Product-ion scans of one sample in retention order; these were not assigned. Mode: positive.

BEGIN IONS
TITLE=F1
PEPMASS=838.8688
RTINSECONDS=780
158.965 8
165.089 6
200.953 8
226.952 100
227.965 6
242.932 6
265.131 6
294.939 16
336.921 9
362.927 68
363.936 13
374.930 8
404.926 7
421.887 9
430.862 6
430.918 56
492.875 7
502.848 6
518.322 8
566.900 7
703.893 9
820.744 6
END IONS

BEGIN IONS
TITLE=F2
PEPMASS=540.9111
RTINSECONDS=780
129.986 13
132.966 16
135.002 11
151.129 13
158.965 10
174.952 6
190.927 13
198.957 8
200.954 100
202.943 9
226.948 29
230.940 16
270.967 4
271.045 8
276.085 9
353.399 5
378.922 10
395.213 4
429.253 11
508.317 13
END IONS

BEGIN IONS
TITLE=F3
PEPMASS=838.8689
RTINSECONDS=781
90.977 10
135.000 10
158.966 21
173.082 10
216.919 11
226.952 86
228.960 12
243.950 10
335.220 11
362.928 91
363.928 15
364.927 12
369.079 10
430.917 100
430.989 12
445.193 11
498.903 41
566.892 17
585.836 10
635.147 10
655.082 10
702.876 13
END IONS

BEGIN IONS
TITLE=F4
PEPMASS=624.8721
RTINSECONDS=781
132.987 17
140.952 17
149.959 16
158.965 76
200.951 38
214.993 15
216.922 72
218.920 38
226.954 100
287.121 17
294.945 43
312.301 15
336.928 30
340.362 16
352.904 21
354.891 23
362.930 25
404.928 16
406.953 17
423.077 16
483.140 16
592.870 17
END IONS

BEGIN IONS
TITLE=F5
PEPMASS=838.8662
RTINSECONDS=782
158.963 26
226.952 100
228.942 8
242.921 10
253.143 9
282.964 9
294.937 31
300.882 9
355.207 9
362.929 56
363.931 16
430.916 73
431.925 10
498.903 39
502.338 8
534.828 8
566.893 12
586.900 9
634.852 8
771.720 8
779.063 8
834.734 8
END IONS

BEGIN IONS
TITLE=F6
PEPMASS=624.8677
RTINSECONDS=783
90.975 13
200.958 16
202.982 14
216.925 46
217.923 13
226.951 100
242.919 13
284.915 23
294.950 51
336.930 13
352.898 67
362.927 31
404.913 37
420.885 33
421.905 17
422.879 13
472.906 16
488.869 13
490.865 16
491.354 13
612.259 14
623.359 14
END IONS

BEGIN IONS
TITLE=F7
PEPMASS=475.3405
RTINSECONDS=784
125.057 51
135.009 61
136.003 44
157.015 46
158.960 46
161.018 52
200.953 100
202.959 46
226.958 51
231.091 41
243.944 39
248.899 40
286.060 48
323.156 51
342.171 40
357.262 61
410.183 40
417.381 38
444.513 54
472.222 39
472.339 51
473.334 64
END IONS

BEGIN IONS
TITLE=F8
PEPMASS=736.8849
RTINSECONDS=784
158.967 38
216.921 17
218.935 17
226.952 100
282.259 16
294.933 16
308.854 16
341.233 18
362.926 40
430.916 69
462.880 15
465.208 15
472.916 20
476.300 21
498.905 47
532.884 27
566.907 32
570.891 16
600.815 19
634.910 26
702.868 16
704.899 19
END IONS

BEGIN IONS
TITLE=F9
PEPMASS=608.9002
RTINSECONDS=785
135.004 10
139.032 5
158.965 13
175.947 6
176.936 5
195.095 5
200.953 100
213.015 5
226.954 12
228.971 5
242.924 5
268.964 6
270.977 6
336.930 11
347.206 5
362.938 6
378.914 10
407.241 5
446.908 5
452.938 5
514.930 5
559.856 7
END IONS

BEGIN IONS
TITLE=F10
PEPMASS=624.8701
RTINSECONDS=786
158.964 22
200.952 17
216.924 35
218.924 16
226.951 100
227.957 13
228.955 12
268.937 11
284.913 11
294.945 12
336.931 15
352.905 15
362.927 46
362.971 13
366.903 11
405.920 11
418.844 12
420.885 43
422.899 12
430.900 16
462.874 11
472.905 16
END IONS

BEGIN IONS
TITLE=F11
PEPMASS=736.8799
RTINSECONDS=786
158.959 26
219.029 8
226.951 100
228.959 13
294.938 9
352.903 19
362.923 21
363.930 8
394.878 14
406.061 8
430.920 22
472.910 13
473.908 10
498.896 10
530.866 11
532.859 8
565.455 9
568.920 8
598.853 11
634.880 13
666.570 8
695.208 8
END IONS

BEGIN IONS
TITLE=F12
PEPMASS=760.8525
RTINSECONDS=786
158.965 41
200.954 39
216.925 37
218.916 30
226.952 100
268.980 18
284.908 22
285.914 21
294.927 22
336.927 50
352.904 61
354.898 18
362.930 34
404.919 32
405.928 17
419.101 18
420.885 49
430.910 30
608.868 24
609.866 17
617.854 16
624.839 17
END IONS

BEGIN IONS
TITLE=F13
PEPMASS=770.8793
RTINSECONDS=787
158.962 6
226.951 79
227.947 7
294.936 9
362.926 63
363.933 5
430.916 100
431.923 19
432.913 7
472.920 5
498.902 63
499.901 8
500.904 10
558.863 6
566.655 5
566.887 31
567.899 7
568.902 5
634.877 14
702.856 14
703.870 6
725.711 5
END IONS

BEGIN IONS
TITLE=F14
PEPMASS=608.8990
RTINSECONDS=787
107.966 4
132.983 5
158.964 11
159.958 4
200.951 100
200.995 6
201.960 8
211.044 4
226.953 12
242.927 4
268.939 7
270.973 6
294.941 4
310.920 6
326.910 4
336.924 24
337.922 4
339.083 4
378.919 5
404.920 6
410.011 4
565.107 4
END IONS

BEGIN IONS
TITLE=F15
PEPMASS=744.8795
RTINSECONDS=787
158.964 18
200.952 64
205.070 12
226.951 42
268.944 10
294.943 11
336.927 100
337.930 17
362.925 24
379.905 12
404.825 10
404.913 53
405.917 32
430.912 15
437.180 12
446.910 15
472.902 22
514.886 12
534.839 10
582.892 14
614.823 11
718.864 10
END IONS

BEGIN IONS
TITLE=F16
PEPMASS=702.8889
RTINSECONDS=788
90.980 3
158.963 16
200.949 2
226.950 100
227.948 3
228.955 3
294.936 11
362.925 30
363.939 2
364.927 9
389.185 2
394.914 2
424.850 2
430.908 15
431.918 2
436.825 2
436.896 2
498.902 3
531.877 2
572.879 3
634.867 2
700.618 2
END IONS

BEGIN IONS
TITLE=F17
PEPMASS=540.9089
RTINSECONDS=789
90.978 6
158.963 4
174.951 11
200.842 5
200.951 100
209.070 5
209.983 5
226.949 21
236.906 5
268.948 5
302.988 4
307.170 5
307.900 6
310.149 5
310.924 5
329.126 5
336.918 5
337.941 6
378.913 5
379.920 5
498.375 4
538.285 5
END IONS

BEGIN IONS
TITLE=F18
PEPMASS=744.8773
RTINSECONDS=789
158.959 12
226.947 62
270.969 11
290.208 12
336.925 52
341.174 16
362.922 19
385.218 14
404.910 53
430.915 20
472.230 12
472.899 100
473.908 21
474.909 24
476.456 12
540.892 62
542.894 11
566.878 15
608.881 21
619.542 13
676.865 20
682.796 11
END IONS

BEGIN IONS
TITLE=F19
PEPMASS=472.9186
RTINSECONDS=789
132.985 10
157.095 13
158.965 17
174.950 33
200.951 100
200.994 13
202.958 8
213.051 13
226.943 13
232.940 13
241.047 9
242.946 15
264.865 12
268.127 10
269.053 12
310.923 10
335.263 9
368.376 13
404.239 8
407.213 18
470.311 13
471.279 11
END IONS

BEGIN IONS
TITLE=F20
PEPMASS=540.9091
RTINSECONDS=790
106.950 8
143.187 7
157.028 9
174.945 13
181.080 9
200.951 100
201.952 15
226.947 8
227.952 7
236.930 9
270.989 8
293.131 8
295.148 8
306.877 10
332.844 7
336.931 20
353.161 10
379.924 8
382.838 7
413.272 7
475.305 8
539.319 9
END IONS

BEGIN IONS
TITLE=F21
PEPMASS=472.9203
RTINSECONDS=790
90.972 12
153.058 12
158.963 14
174.053 18
174.955 14
196.101 18
197.089 12
198.928 11
198.951 14
200.949 100
213.005 14
226.949 22
242.938 15
261.146 12
328.884 14
330.890 12
340.259 12
387.189 16
394.799 12
410.206 11
471.229 15
471.343 13
END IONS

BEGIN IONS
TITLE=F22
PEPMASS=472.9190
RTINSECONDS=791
158.965 59
174.949 34
200.955 100
206.068 35
210.081 32
213.075 26
220.943 23
221.076 33
224.910 33
226.936 37
228.942 29
232.925 22
242.921 29
308.882 29
309.176 30
310.896 29
326.924 38
331.184 37
368.827 29
382.839 22
407.262 26
471.279 24
END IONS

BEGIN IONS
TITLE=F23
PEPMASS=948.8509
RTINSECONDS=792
158.954 14
200.947 16
226.945 100
309.179 14
324.851 16
336.949 13
362.927 18
404.916 12
410.002 13
430.935 12
431.905 13
471.850 11
472.897 18
476.313 14
540.887 24
544.899 10
603.778 12
608.786 12
634.884 12
677.840 10
747.802 17
836.786 11
END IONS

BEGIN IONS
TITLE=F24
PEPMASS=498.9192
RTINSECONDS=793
132.993 18
140.958 21
158.962 100
214.921 14
226.950 65
228.907 19
228.931 14
230.929 14
232.920 17
236.922 26
246.911 16
255.143 14
288.916 14
292.925 17
297.088 15
303.132 20
308.918 17
314.851 15
334.867 15
371.163 17
402.850 15
485.322 15
END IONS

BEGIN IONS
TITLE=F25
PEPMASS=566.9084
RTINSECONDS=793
158.965 12
194.936 11
220.932 11
226.951 100
227.950 12
228.955 13
238.942 10
269.103 11
269.132 16
279.146 10
288.918 11
293.968 11
306.886 10
336.881 12
362.875 13
392.878 12
446.871 14
502.906 11
521.798 10
537.747 12
538.758 10
562.820 11
END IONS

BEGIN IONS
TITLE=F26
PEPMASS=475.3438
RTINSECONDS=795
144.924 67
190.910 78
194.941 74
214.912 84
220.934 77
226.950 70
256.916 87
293.899 55
304.918 61
324.880 61
325.080 68
329.979 58
355.864 64
362.847 78
364.870 78
387.139 77
394.859 57
416.865 55
428.837 77
436.809 100
445.961 81
460.856 67
END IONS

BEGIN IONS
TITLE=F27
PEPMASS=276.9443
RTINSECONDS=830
103.021 20
137.055 23
151.923 17
162.921 20
169.927 17
173.927 21
191.079 19
193.973 17
194.935 21
195.915 42
203.934 17
205.076 20
205.909 21
207.050 19
210.899 19
212.946 25
213.922 100
228.991 21
234.954 25
236.935 19
255.874 19
259.957 18
END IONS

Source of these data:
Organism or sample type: Acropora yongei
Acquired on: maXis
Preparation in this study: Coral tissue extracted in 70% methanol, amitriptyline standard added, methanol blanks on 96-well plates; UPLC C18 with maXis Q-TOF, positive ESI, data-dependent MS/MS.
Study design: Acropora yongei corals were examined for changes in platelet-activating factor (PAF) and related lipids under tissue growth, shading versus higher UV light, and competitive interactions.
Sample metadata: method: C18 UPLC, positive ESI, maXis Q-TOF; extract: 70% methanol; material: coral tissue extract
Project: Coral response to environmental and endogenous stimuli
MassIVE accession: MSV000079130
